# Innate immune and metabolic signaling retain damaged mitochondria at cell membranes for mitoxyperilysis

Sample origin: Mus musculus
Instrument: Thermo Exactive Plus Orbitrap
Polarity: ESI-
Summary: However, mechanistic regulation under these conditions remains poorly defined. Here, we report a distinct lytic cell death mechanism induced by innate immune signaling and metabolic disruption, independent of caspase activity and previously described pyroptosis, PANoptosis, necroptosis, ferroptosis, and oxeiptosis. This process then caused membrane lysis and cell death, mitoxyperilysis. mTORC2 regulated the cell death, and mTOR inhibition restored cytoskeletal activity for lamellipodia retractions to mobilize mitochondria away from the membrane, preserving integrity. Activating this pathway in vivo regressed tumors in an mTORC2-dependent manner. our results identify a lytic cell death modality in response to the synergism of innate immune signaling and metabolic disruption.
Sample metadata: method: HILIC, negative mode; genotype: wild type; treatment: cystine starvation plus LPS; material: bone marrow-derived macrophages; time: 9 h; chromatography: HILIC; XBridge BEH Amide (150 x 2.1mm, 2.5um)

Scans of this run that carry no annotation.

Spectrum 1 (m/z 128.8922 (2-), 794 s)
strong (>30%): 128.8922
medium (5-30%): 85.0293

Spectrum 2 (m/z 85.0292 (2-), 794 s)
strong (>30%): 85.0293
weak (<5%): 66.9132 54.4956 51.1663 56.7792 78.1501 60.5684 50.2333 55.2602 65.5366 50.9100

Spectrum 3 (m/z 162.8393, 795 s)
strong (>30%): 162.8391

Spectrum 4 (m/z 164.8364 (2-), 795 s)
strong (>30%): 164.8363

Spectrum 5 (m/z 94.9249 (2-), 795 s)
strong (>30%): 94.9249 79.9570
weak (<5%): 76.9696

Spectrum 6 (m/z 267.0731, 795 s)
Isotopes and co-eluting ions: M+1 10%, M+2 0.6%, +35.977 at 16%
strong (>30%): 135.0312
medium (5-30%): 267.0732

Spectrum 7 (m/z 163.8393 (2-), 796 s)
strong (>30%): 163.8396
weak (<5%): 164.8363

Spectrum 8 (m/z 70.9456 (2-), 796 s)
strong (>30%): 70.9457
medium (5-30%): 80.5591 57.6118 64.3344 79.4998 59.2100 66.5130 55.3572

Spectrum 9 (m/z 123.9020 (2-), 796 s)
strong (>30%): 123.9020
weak (<5%): 70.9456

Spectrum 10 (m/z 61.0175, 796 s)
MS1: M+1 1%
strong (>30%): 61.0175

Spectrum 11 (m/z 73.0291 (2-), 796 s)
strong (>30%): 73.0291
weak (<5%): 67.2619 64.4771 54.2709 75.3779 63.9508

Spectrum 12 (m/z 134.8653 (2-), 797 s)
strong (>30%): 134.8653
weak (<5%): 92.0253

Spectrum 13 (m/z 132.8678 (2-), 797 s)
strong (>30%): 132.8679

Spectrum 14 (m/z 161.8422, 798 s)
strong (>30%): 161.8423
weak (<5%): 119.0362

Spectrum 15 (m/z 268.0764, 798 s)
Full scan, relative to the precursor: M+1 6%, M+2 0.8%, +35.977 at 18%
strong (>30%): 135.0313 136.0345 268.0770
medium (5-30%): 136.0285

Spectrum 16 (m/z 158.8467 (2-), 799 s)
strong (>30%): 158.8467
weak (<5%): 116.9285 97.0659 114.9493 116.0717 66.7053 115.0766

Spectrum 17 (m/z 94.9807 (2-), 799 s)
strong (>30%): 94.9807 79.9570
weak (<5%): 76.9697

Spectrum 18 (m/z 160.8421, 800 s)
strong (>30%): 160.8421

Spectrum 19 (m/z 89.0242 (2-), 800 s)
strong (>30%): 89.0242
weak (<5%): 71.0134 87.0085

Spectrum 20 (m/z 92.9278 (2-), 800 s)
strong (>30%): 92.9279
medium (5-30%): 93.0345

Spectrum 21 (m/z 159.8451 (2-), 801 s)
strong (>30%): 159.8452
medium (5-30%): 160.8422

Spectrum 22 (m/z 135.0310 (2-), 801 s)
strong (>30%): 135.0313
medium (5-30%): 92.0253 108.0203
weak (<5%): 126.0309

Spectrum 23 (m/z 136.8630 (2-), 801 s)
strong (>30%): 136.8628
weak (<5%): 136.8917 137.0243

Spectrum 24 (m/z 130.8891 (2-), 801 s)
strong (>30%): 130.8893
weak (<5%): 87.0450

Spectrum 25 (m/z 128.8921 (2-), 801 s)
strong (>30%): 128.8922
medium (5-30%): 85.0293

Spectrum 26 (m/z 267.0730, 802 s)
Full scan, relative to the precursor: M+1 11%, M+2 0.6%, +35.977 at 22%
strong (>30%): 135.0312
medium (5-30%): 267.0733

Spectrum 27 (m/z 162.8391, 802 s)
strong (>30%): 162.8391

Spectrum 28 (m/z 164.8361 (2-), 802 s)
strong (>30%): 164.8363

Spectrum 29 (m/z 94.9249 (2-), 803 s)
strong (>30%): 94.9250 79.9571

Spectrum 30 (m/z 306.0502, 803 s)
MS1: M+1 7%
strong (>30%): 268.0771 135.0313 136.0347
medium (5-30%): 136.0284
weak (<5%): 270.0815
